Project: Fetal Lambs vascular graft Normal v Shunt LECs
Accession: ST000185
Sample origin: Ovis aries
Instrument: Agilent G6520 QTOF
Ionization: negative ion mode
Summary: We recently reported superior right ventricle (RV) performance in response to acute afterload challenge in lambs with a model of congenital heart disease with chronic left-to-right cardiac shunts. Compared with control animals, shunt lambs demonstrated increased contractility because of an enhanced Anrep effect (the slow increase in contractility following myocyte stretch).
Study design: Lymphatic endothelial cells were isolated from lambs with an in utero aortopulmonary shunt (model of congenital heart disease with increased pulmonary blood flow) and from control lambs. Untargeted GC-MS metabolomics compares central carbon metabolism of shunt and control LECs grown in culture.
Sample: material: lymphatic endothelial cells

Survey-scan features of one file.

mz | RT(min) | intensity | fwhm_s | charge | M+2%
235.013 | 0.18 | 3.6e3 | 9 | - | -
235.002 | 0.31 | 3.7e3 | 5 | - | -
235.006 | 0.49 | 4.6e3 | 12 | - | -
235.035 | 0.69 | 2.7e3 | 7 | - | -
235.003 | 1.22 | 3.9e3 | 12 | - | -
235.010 | 1.32 | 4.6e3 | 33 | - | -
249.012 | 1.34 | 8.3e3 | 90 | - | -
463.003 | 1.62 | 3.0e3 | 9 | 1 | 108
496.966 | 1.62 | 2.5e3 | 6 | - | -
498.962 | 1.64 | 2.9e3 | 7 | - | -
512.977 | 1.64 | 2.5e3 | 8 | 1 | 64
336.327 | 1.67 | 4.2e3 | 8 | - | -
235.006 | 1.77 | 6.7e3 | 7 | - | -
176.045 | 1.79 | 3.6e3 | 12 | - | -
233.045 | 1.79 | 2.5e3 | 63 | - | -
232.925 | 1.87 | 2.7e3 | 11 | - | -
866.005 | 1.89 | 4.0e3 | 26 | - | -
220.996 | 1.91 | 5.7e3 | 4 | - | -
122.967 | 1.91 | 3.0e3 | 15 | - | -
433.295 | 2.01 | 3.4e3 | 13 | 1 | -
563.549 | 2.02 | 4.9e3 | 11 | 1 | -
623.571 | 2.02 | 3.4e3 | 12 | 1 | -
595.541 | 2.02 | 2.4e3 | 11 | 1 | -
563.340 | 2.04 | 4.3e3 | 18 | - | -
192.993 | 2.06 | 3.4e3 | 40 | - | -
417.320 | 2.07 | 6.1e3 | 17 | 1 | -
284.267 | 2.07 | 3.3e3 | 18 | - | -
535.519 | 2.07 | 2.9e3 | 15 | 1 | -
915.598 | 2.09 | 4.6e3 | 16 | 1 | 27
223.134 | 2.11 | 1.4e4 | 21 | 1 | -
157.123 | 2.11 | 9.3e3 | 22 | - | -
655.420 | 2.11 | 5.0e3 | 13 | 1 | -
396.348 | 2.11 | 3.5e3 | 18 | 1 | -
426.357 | 2.11 | 3.1e3 | 18 | 1 | -
564.341 | 2.11 | 2.5e3 | 18 | 1 | -
336.327 | 2.12 | 1.4e5 | 15 | 1 | 4
463.007 | 2.12 | 2.4e4 | 15 | 1 | 104
526.987 | 2.12 | 2.1e4 | 12 | 1 | 88
59.014 | 2.12 | 1.6e4 | 19 | - | -
466.993 | 2.12 | 1.6e4 | 14 | 1 | -
495.011 | 2.12 | 1.5e4 | 13 | 1 | -
450.978 | 2.12 | 1.4e4 | 13 | 1 | 81
491.032 | 2.12 | 1.2e4 | 12 | 1 | -
60.994 | 2.12 | 1.1e4 | 14 | - | -
448.991 | 2.12 | 1.1e4 | 14 | 1 | -
429.046 | 2.12 | 1.0e4 | 14 | 1 | 87
461.019 | 2.12 | 1.0e4 | 14 | 1 | -
242.176 | 2.12 | 1.0e4 | 16 | 1 | -
484.946 | 2.12 | 1.0e4 | 14 | 1 | -
486.934 | 2.12 | 8.6e3 | 13 | 1 | 54
502.948 | 2.12 | 8.5e3 | 13 | 1 | -
544.962 | 2.12 | 8.3e3 | 13 | - | -
585.342 | 2.12 | 7.8e3 | 15 | 1 | 12
440.945 | 2.12 | 7.7e3 | 13 | 1 | 32
509.015 | 2.12 | 7.7e3 | 10 | 1 | -
443.058 | 2.12 | 7.6e3 | 14 | 1 | 98
507.039 | 2.12 | 7.3e3 | 14 | 1 | -
468.979 | 2.12 | 6.9e3 | 9 | - | -
475.031 | 2.12 | 6.8e3 | 14 | 1 | -
564.938 | 2.12 | 6.6e3 | 12 | 1 | 54
539.007 | 2.12 | 6.6e3 | 12 | 1 | -
578.950 | 2.12 | 5.8e3 | 12 | 1 | -
400.992 | 2.12 | 5.7e3 | 14 | 1 | -
433.028 | 2.12 | 4.9e3 | 14 | 1 | -
415.021 | 2.12 | 4.8e3 | 13 | 1 | -
505.044 | 2.12 | 4.5e3 | 14 | 1 | -
457.072 | 2.12 | 4.2e3 | 15 | 1 | -
366.337 | 2.12 | 4.2e3 | 15 | - | -
572.972 | 2.12 | 4.2e3 | 12 | 1 | -
406.983 | 2.12 | 3.7e3 | 12 | 1 | -
523.013 | 2.12 | 3.6e3 | 10 | - | -
441.066 | 2.12 | 3.2e3 | 14 | - | -
381.227 | 2.12 | 2.9e3 | 19 | - | -
490.921 | 2.12 | 2.8e3 | 9 | - | -
479.012 | 2.14 | 2.8e4 | 13 | 1 | 77
512.974 | 2.14 | 2.8e4 | 13 | 1 | 85
498.963 | 2.14 | 2.3e4 | 14 | 1 | 73
477.019 | 2.14 | 2.2e4 | 13 | 1 | -
510.983 | 2.14 | 2.0e4 | 13 | 1 | -
496.976 | 2.14 | 1.8e4 | 14 | 1 | -
75.009 | 2.14 | 1.6e4 | 12 | - | -
493.025 | 2.14 | 1.6e4 | 13 | 1 | -
546.939 | 2.14 | 1.4e4 | 12 | 1 | 89
436.951 | 2.14 | 1.3e4 | 13 | 1 | 107
524.995 | 2.14 | 1.2e4 | 14 | 1 | -
516.961 | 2.14 | 1.2e4 | 13 | 1 | -
402.989 | 2.14 | 1.0e4 | 14 | 1 | 80
541.002 | 2.14 | 9.9e3 | 13 | 1 | 101
308.295 | 2.14 | 7.9e3 | 17 | 1 | -
470.915 | 2.14 | 7.1e3 | 13 | - | -
534.919 | 2.14 | 7.0e3 | 13 | 1 | 56
417.011 | 2.14 | 7.0e3 | 13 | 1 | 80
454.963 | 2.14 | 5.6e3 | 15 | 1 | 40
427.053 | 2.14 | 5.3e3 | 14 | 1 | -
205.160 | 2.14 | 5.0e3 | 19 | - | -
596.909 | 2.14 | 4.2e3 | 11 | 1 | 56
590.971 | 2.14 | 3.6e3 | 11 | 1 | -
523.019 | 2.14 | 3.5e3 | 14 | - | -
588.976 | 2.14 | 3.5e3 | 11 | - | -
582.899 | 2.14 | 3.0e3 | 13 | - | -
608.925 | 2.14 | 2.9e3 | 12 | - | -
592.950 | 2.14 | 2.7e3 | 9 | - | -
520.909 | 2.14 | 2.7e3 | 16 | - | -
612.918 | 2.14 | 2.6e3 | 11 | - | -
560.951 | 2.16 | 1.2e4 | 13 | 1 | 92
530.966 | 2.16 | 1.2e4 | 12 | 1 | -
482.982 | 2.16 | 9.6e3 | 15 | 1 | -
574.964 | 2.16 | 8.5e3 | 12 | 1 | 86
532.934 | 2.16 | 8.3e3 | 13 | 1 | -
472.909 | 2.16 | 7.5e3 | 13 | - | -
550.925 | 2.16 | 7.1e3 | 12 | 1 | 45
558.964 | 2.16 | 6.8e3 | 12 | - | -
434.958 | 2.16 | 6.5e3 | 14 | 1 | -
207.009 | 2.16 | 6.0e3 | 28 | - | -
447.029 | 2.16 | 5.7e3 | 10 | 1 | -
518.943 | 2.16 | 5.1e3 | 12 | 1 | -
283.083 | 2.16 | 4.3e3 | 15 | 1 | -
557.003 | 2.16 | 4.3e3 | 13 | - | -
489.042 | 2.16 | 4.0e3 | 14 | 1 | -
555.015 | 2.16 | 3.8e3 | 14 | 1 | -
580.921 | 2.16 | 3.2e3 | 16 | - | -
352.855 | 2.16 | 2.7e3 | 12 | - | -
386.817 | 2.16 | 2.5e3 | 18 | - | -
388.816 | 2.16 | 2.5e3 | 18 | - | -
375.130 | 2.17 | 1.2e4 | 14 | - | -
427.124 | 2.17 | 8.0e3 | 16 | 1 | -
474.906 | 2.17 | 5.1e3 | 14 | - | -
459.064 | 2.17 | 3.9e3 | 14 | 1 | -
594.922 | 2.17 | 3.4e3 | 12 | 1 | -
241.073 | 2.17 | 3.2e3 | 26 | - | -
608.930 | 2.17 | 3.0e3 | 13 | 1 | 105
255.089 | 2.19 | 2.7e4 | 14 | 1 | 4
996.010 | 2.19 | 1.9e4 | 45 | 1 | -
123.013 | 2.19 | 5.5e3 | 24 | - | -
357.121 | 2.19 | 2.7e3 | 16 | - | -
179.016 | 2.24 | 3.1e3 | 21 | - | -
376.132 | 2.24 | 2.9e3 | 15 | - | -
221.023 | 2.26 | 8.5e3 | 21 | - | -
235.018 | 2.26 | 3.5e3 | 12 | - | -
249.015 | 2.31 | 3.9e3 | 17 | - | -
263.038 | 2.31 | 2.7e3 | 25 | - | -
242.967 | 2.37 | 7.2e3 | 263 | - | -
187.009 | 2.37 | 4.0e3 | 6 | - | -
201.025 | 2.41 | 1.2e4 | 32 | 1 | -
302.989 | 2.41 | 3.2e3 | 161 | - | -
203.014 | 2.42 | 2.6e3 | 17 | - | -
408.862 | 2.42 | 2.4e3 | 46 | - | -
245.043 | 2.44 | 2.0e4 | 24 | 1 | 36
101.024 | 2.44 | 2.9e3 | 27 | - | -
209.067 | 2.46 | 4.9e3 | 35 | - | -
300.992 | 2.47 | 5.8e3 | 174 | - | -
154.947 | 2.51 | 8.1e3 | 20 | - | -
172.958 | 2.52 | 7.0e3 | 20 | - | -
304.988 | 2.52 | 2.5e3 | 34 | - | -
278.944 | 2.54 | 3.0e3 | 25 | 1 | -
201.112 | 2.57 | 3.7e3 | 25 | - | -
120.039 | 2.59 | 4.0e3 | 28 | - | -
216.925 | 2.59 | 3.7e3 | 23 | - | -
115.076 | 2.59 | 3.2e3 | 30 | - | -
227.949 | 2.59 | 2.5e3 | 22 | - | -
293.068 | 2.61 | 3.4e3 | 12 | - | -
277.198 | 2.61 | 2.8e3 | 24 | - | -
276.948 | 2.62 | 3.2e3 | 27 | - | -
137.039 | 2.64 | 1.1e4 | 13 | - | -
325.185 | 2.64 | 4.7e3 | 24 | - | -
293.066 | 2.64 | 4.1e3 | 9 | 1 | -
982.992 | 2.66 | 7.1e4 | 25 | 1 | 4
955.972 | 2.66 | 6.4e4 | 23 | 1 | 35
119.036 | 2.66 | 5.6e4 | 31 | - | -
279.233 | 2.66 | 1.3e4 | 27 | 1 | -
305.217 | 2.66 | 5.4e3 | 22 | 1 | -
291.199 | 2.66 | 5.3e3 | 24 | - | -
311.169 | 2.66 | 4.4e3 | 23 | - | -
143.107 | 2.66 | 4.3e3 | 48 | - | -
882.997 | 2.66 | 2.6e3 | 26 | 1 | -
151.055 | 2.67 | 2.1e5 | 11 | 1 | 1
966.998 | 2.67 | 8.9e4 | 24 | 1 | 3
121.044 | 2.67 | 2.9e4 | 11 | - | -
1015.984 | 2.67 | 9.0e3 | 24 | 1 | 13
1072.058 | 2.67 | 6.8e3 | 10 | 1 | -
116.928 | 2.67 | 4.8e3 | 13 | - | -
1031.978 | 2.67 | 4.4e3 | 32 | - | -
319.231 | 2.67 | 4.1e3 | 21 | - | -
218.924 | 2.67 | 3.7e3 | 24 | - | -
855.977 | 2.67 | 2.7e3 | 25 | - | -
227.201 | 2.67 | 2.4e3 | 101 | - | -
165.037 | 2.67 | 2.4e3 | 8 | - | -
235.180 | 2.71 | 7.4e3 | 5 | - | -
233.155 | 2.72 | 8.6e4 | 4 | 1 | -
554.343 | 2.72 | 4.7e3 | 5 | 1 | -
556.325 | 2.72 | 3.7e3 | 4 | 1 | -
578.345 | 2.72 | 3.2e3 | 4 | - | -
357.120 | 2.72 | 2.7e3 | 5 | - | -
313.040 | 2.81 | 2.4e3 | 103 | - | -
235.009 | 2.84 | 4.1e3 | 6 | - | -
375.130 | 3.01 | 7.5e3 | 29 | 1 | -
209.068 | 3.09 | 3.7e3 | 30 | - | -
426.129 | 3.12 | 4.0e3 | 89 | - | -
263.036 | 3.19 | 3.4e3 | 65 | - | -
351.222 | 3.31 | 2.5e3 | 14 | 1 | -
421.226 | 3.34 | 2.0e4 | 12 | 1 | 10
307.195 | 3.37 | 4.1e3 | 16 | 1 | -
381.231 | 3.37 | 2.6e3 | 13 | - | -
337.206 | 3.39 | 2.9e3 | 11 | - | -
321.210 | 3.39 | 2.4e3 | 14 | - | -
411.242 | 3.42 | 3.9e3 | 13 | 1 | -
367.216 | 3.44 | 4.7e3 | 14 | 1 | -
377.235 | 3.44 | 2.5e3 | 12 | 1 | -
323.190 | 3.46 | 4.5e3 | 14 | - | -
455.266 | 3.46 | 2.4e3 | 17 | 1 | -
293.179 | 3.49 | 8.8e3 | 14 | 1 | -
397.226 | 3.49 | 4.0e3 | 16 | - | -
353.200 | 3.52 | 5.0e3 | 15 | 1 | -
441.251 | 3.52 | 2.5e3 | 17 | - | -
349.206 | 3.54 | 6.4e3 | 15 | 1 | -
279.164 | 3.56 | 6.4e3 | 13 | 1 | -
250.145 | 3.56 | 5.8e3 | 11 | 1 | -
309.176 | 3.57 | 3.8e3 | 14 | - | -
339.200 | 3.61 | 5.3e3 | 16 | - | -
367.357 | 3.62 | 2.4e3 | 21 | - | -
265.148 | 3.64 | 1.0e4 | 15 | 1 | -
253.083 | 3.64 | 1.0e4 | 10 | 1 | -
427.126 | 3.66 | 1.5e4 | 89 | - | -
325.184 | 3.67 | 1.4e4 | 16 | - | -
248.974 | 3.71 | 2.7e4 | 78 | - | -
326.188 | 3.72 | 3.5e3 | 16 | - | -
134.047 | 3.74 | 4.9e3 | 45 | - | -
428.129 | 3.74 | 3.2e3 | 59 | - | -
272.062 | 3.74 | 2.6e3 | 82 | - | -
311.169 | 3.76 | 1.1e4 | 17 | 1 | 11
339.326 | 3.81 | 3.5e3 | 23 | - | -
311.295 | 3.92 | 9.6e3 | 23 | 1 | -
297.153 | 3.94 | 3.7e3 | 20 | - | -
263.036 | 4.01 | 3.3e3 | 20 | - | -
242.075 | 4.09 | 7.5e3 | 29 | - | -
209.067 | 4.09 | 3.6e3 | 105 | - | -
297.273 | 4.09 | 2.9e3 | 22 | - | -
379.251 | 4.11 | 4.6e3 | 27 | - | -
235.009 | 4.12 | 4.9e3 | 41 | - | -
244.967 | 4.12 | 4.0e3 | 10 | - | -
283.265 | 4.14 | 4.2e5 | 25 | 1 | 2
241.073 | 4.16 | 4.9e4 | 29 | - | -
249.152 | 4.17 | 2.4e3 | 18 | - | -
263.040 | 4.19 | 3.2e3 | 27 | - | -
281.248 | 4.21 | 3.0e4 | 33 | - | -
270.251 | 4.21 | 2.8e3 | 29 | - | -
187.097 | 4.21 | 2.5e3 | 23 | - | -
171.137 | 4.24 | 3.9e3 | 147 | - | -
171.102 | 4.26 | 3.8e3 | 30 | - | -
269.248 | 4.29 | 1.3e4 | 29 | - | -
282.252 | 4.29 | 6.1e3 | 31 | - | -
280.236 | 4.29 | 2.9e3 | 33 | - | -
251.096 | 4.31 | 7.6e3 | 22 | 1 | 15
255.233 | 4.37 | 3.0e5 | 30 | - | -
257.239 | 4.37 | 6.3e3 | 31 | - | -
256.236 | 4.44 | 5.1e4 | 29 | - | -
351.223 | 4.49 | 4.1e3 | 26 | 1 | 16
242.220 | 4.51 | 2.9e3 | 34 | - | -
247.045 | 4.52 | 3.4e3 | 19 | - | -
241.217 | 4.56 | 1.4e4 | 33 | - | -
297.243 | 4.57 | 3.9e3 | 31 | - | -
263.037 | 4.62 | 3.1e3 | 34 | - | -
235.011 | 4.64 | 5.2e3 | 16 | - | -
228.205 | 4.69 | 5.2e3 | 32 | 1 | -
248.974 | 4.72 | 2.1e4 | 31 | - | -
227.202 | 4.76 | 3.0e4 | 33 | - | -
249.015 | 4.87 | 8.4e3 | 7 | - | -
313.217 | 4.92 | 2.5e4 | 28 | 1 | -
303.232 | 4.96 | 1.6e4 | 29 | - | -
304.236 | 5.01 | 3.7e3 | 30 | - | -
302.220 | 5.01 | 2.8e3 | 34 | - | -
263.034 | 5.06 | 2.6e3 | 14 | - | -
301.217 | 5.09 | 1.1e4 | 51 | - | -
213.186 | 5.11 | 4.0e3 | 36 | 1 | -
235.006 | 5.12 | 5.9e3 | 8 | - | -
193.030 | 5.12 | 2.4e3 | 7 | - | -
299.202 | 5.14 | 3.2e4 | 32 | 1 | -
199.170 | 5.22 | 7.6e3 | 42 | - | -
192.996 | 5.42 | 3.6e3 | 9 | - | -
248.974 | 5.46 | 2.6e4 | 85 | 1 | -
193.029 | 5.87 | 2.4e3 | 5 | - | -
193.032 | 6.07 | 2.6e3 | 15 | - | -
171.138 | 6.11 | 3.9e3 | 72 | - | -
192.993 | 6.31 | 4.0e3 | 226 | - | -
207.009 | 6.32 | 9.1e3 | 229 | - | -
217.003 | 6.32 | 5.7e3 | 266 | - | -
956.974 | 6.32 | 5.3e3 | 214 | - | -
179.014 | 6.32 | 4.2e3 | 229 | - | -
980.018 | 6.34 | 5.4e5 | 231 | - | -
982.020 | 6.36 | 1.9e4 | 230 | - | -
880.022 | 6.36 | 7.5e3 | 230 | - | -
221.023 | 6.41 | 1.2e4 | 230 | - | -
240.969 | 6.41 | 1.1e4 | 266 | - | -
135.031 | 6.44 | 2.7e3 | 38 | - | -
256.236 | 6.49 | 2.6e3 | 15 | - | -
981.020 | 6.52 | 1.1e5 | 231 | - | -
302.989 | 6.52 | 3.0e3 | 86 | - | -
1030.012 | 6.52 | 3.0e3 | 231 | - | -
235.011 | 6.74 | 5.1e3 | 8 | - | -
157.123 | 6.82 | 7.6e3 | 35 | - | -
119.036 | 6.84 | 2.9e4 | 367 | - | -
240.969 | 6.84 | 1.0e4 | 177 | - | -
249.011 | 6.84 | 8.6e3 | 11 | - | -
281.248 | 6.94 | 1.1e4 | 240 | 1 | -
221.022 | 6.94 | 1.0e4 | 166 | - | -
235.008 | 6.96 | 5.2e3 | 46 | - | -
207.009 | 7.14 | 1.1e4 | 147 | 1 | -
201.025 | 7.14 | 5.7e3 | 127 | - | -
255.233 | 7.21 | 1.2e4 | 248 | 1 | 3
193.034 | 7.21 | 3.3e3 | 37 | - | -
249.015 | 7.22 | 8.7e3 | 12 | - | -
143.107 | 7.31 | 6.6e3 | 22 | - | -
217.003 | 7.32 | 5.2e3 | 166 | - | -
956.975 | 7.32 | 4.7e3 | 97 | - | -
151.055 | 7.32 | 2.6e3 | 102 | - | -
283.264 | 7.34 | 8.4e3 | 236 | - | -
242.967 | 7.34 | 6.0e3 | 177 | - | -
175.043 | 7.39 | 1.7e4 | 144 | 1 | 7
1031.978 | 7.41 | 2.8e3 | 167 | - | -
172.958 | 7.44 | 7.6e3 | 141 | - | -
207.068 | 7.47 | 1.0e4 | 143 | - | -
244.966 | 7.47 | 4.4e3 | 144 | - | -
179.014 | 7.49 | 3.8e3 | 116 | - | -
300.991 | 7.51 | 4.3e3 | 119 | - | -
248.973 | 7.56 | 2.2e4 | 59 | - | -
957.969 | 7.57 | 7.2e3 | 112 | - | -
279.232 | 7.57 | 6.7e3 | 226 | - | -
1015.985 | 7.57 | 3.2e3 | 97 | - | -
129.092 | 7.59 | 3.4e3 | 14 | - | -
130.993 | 7.61 | 2.5e3 | 14 | - | -
982.992 | 7.64 | 3.3e4 | 104 | 1 | 4
955.971 | 7.64 | 2.1e4 | 118 | - | -
996.010 | 7.64 | 7.4e3 | 112 | - | -
225.113 | 7.66 | 3.9e3 | 12 | - | -
302.989 | 7.69 | 2.8e3 | 112 | - | -
263.036 | 7.72 | 3.8e3 | 157 | - | -
120.038 | 7.72 | 2.6e3 | 244 | - | -
115.076 | 7.74 | 5.0e3 | 12 | - | -
248.973 | 7.76 | 2.1e4 | 242 | - | -
249.015 | 7.76 | 9.0e3 | 19 | - | -
242.176 | 7.82 | 3.2e4 | 11 | 1 | 2
171.139 | 7.94 | 2.6e3 | 12 | - | -
228.161 | 8.11 | 3.4e3 | 12 | - | -
121.029 | 8.24 | 7.4e3 | 14 | 1 | -
192.993 | 8.27 | 3.9e3 | 105 | - | -
192.993 | 8.62 | 3.8e3 | 7 | - | -
235.007 | 8.94 | 7.3e3 | 126 | - | -
192.992 | 9.07 | 4.1e3 | 10 | - | -
179.012 | 9.07 | 3.0e3 | 91 | - | -
192.998 | 9.09 | 4.6e3 | 77 | - | -
244.967 | 9.22 | 3.2e3 | 65 | - | -
161.008 | 9.37 | 3.8e3 | 121 | - | -
221.011 | 9.52 | 8.0e3 | 10 | - | -
125.043 | 9.54 | 5.3e3 | 95 | 1 | -
705.991 | 9.61 | 8.7e3 | 400 | - | -
178.976 | 9.79 | 3.0e3 | 106 | - | -
146.992 | 9.82 | 2.4e3 | 65 | - | -
206.972 | 9.86 | 5.2e3 | 10 | - | -
966.001 | 9.87 | 1.6e5 | 246 | 1 | 5
192.994 | 9.87 | 4.0e3 | 10 | - | -
207.004 | 9.89 | 4.9e3 | 10 | - | -
866.006 | 9.89 | 4.5e3 | 251 | 1 | -
207.004 | 10.12 | 5.1e3 | 11 | - | -
437.086 | 10.17 | 1.7e4 | 14 | 1 | 4
192.994 | 10.26 | 4.2e3 | 23 | - | -
221.005 | 10.32 | 7.5e3 | 31 | - | -
192.998 | 10.32 | 4.2e3 | 10 | - | -
207.002 | 10.37 | 4.9e3 | 16 | - | -
206.972 | 10.51 | 3.6e3 | 9 | - | -
172.960 | 10.56 | 6.4e3 | 123 | - | -
212.956 | 10.64 | 2.6e3 | 36 | - | -
278.930 | 10.71 | 4.0e3 | 32 | - | -
217.002 | 10.77 | 3.4e3 | 104 | - | -
221.001 | 10.81 | 7.7e3 | 44 | - | -
163.023 | 10.84 | 3.9e3 | 24 | - | -
318.921 | 10.84 | 2.4e3 | 30 | - | -
384.892 | 10.86 | 2.9e3 | 14 | - | -
221.020 | 10.87 | 5.8e3 | 63 | - | -
242.965 | 10.92 | 3.2e3 | 439 | - | -
207.003 | 10.96 | 4.4e3 | 128 | - | -
384.897 | 11.01 | 2.4e3 | 6 | - | -
296.918 | 11.07 | 3.2e3 | 61 | - | -
198.965 | 11.09 | 2.6e3 | 111 | - | -
162.969 | 11.11 | 3.9e3 | 51 | - | -
190.954 | 11.11 | 3.2e3 | 67 | - | -
127.001 | 11.16 | 1.1e4 | 60 | - | -
223.038 | 11.16 | 2.4e3 | 26 | - | -
220.989 | 11.17 | 7.7e3 | 63 | - | -
192.999 | 11.17 | 3.5e3 | 10 | - | -
286.971 | 11.17 | 2.9e3 | 12 | - | -
192.996 | 11.19 | 4.1e3 | 95 | - | -
141.017 | 11.21 | 3.9e4 | 67 | - | -
246.980 | 11.21 | 4.9e3 | 57 | - | -
232.965 | 11.21 | 4.6e3 | 52 | - | -
59.014 | 11.24 | 1.2e4 | 78 | - | -
176.985 | 11.24 | 6.0e3 | 103 | - | -
314.968 | 11.24 | 2.9e3 | 45 | - | -
256.925 | 11.27 | 4.8e3 | 64 | - | -
272.957 | 11.32 | 2.8e3 | 56 | - | -
362.891 | 11.32 | 2.7e3 | 51 | - | -
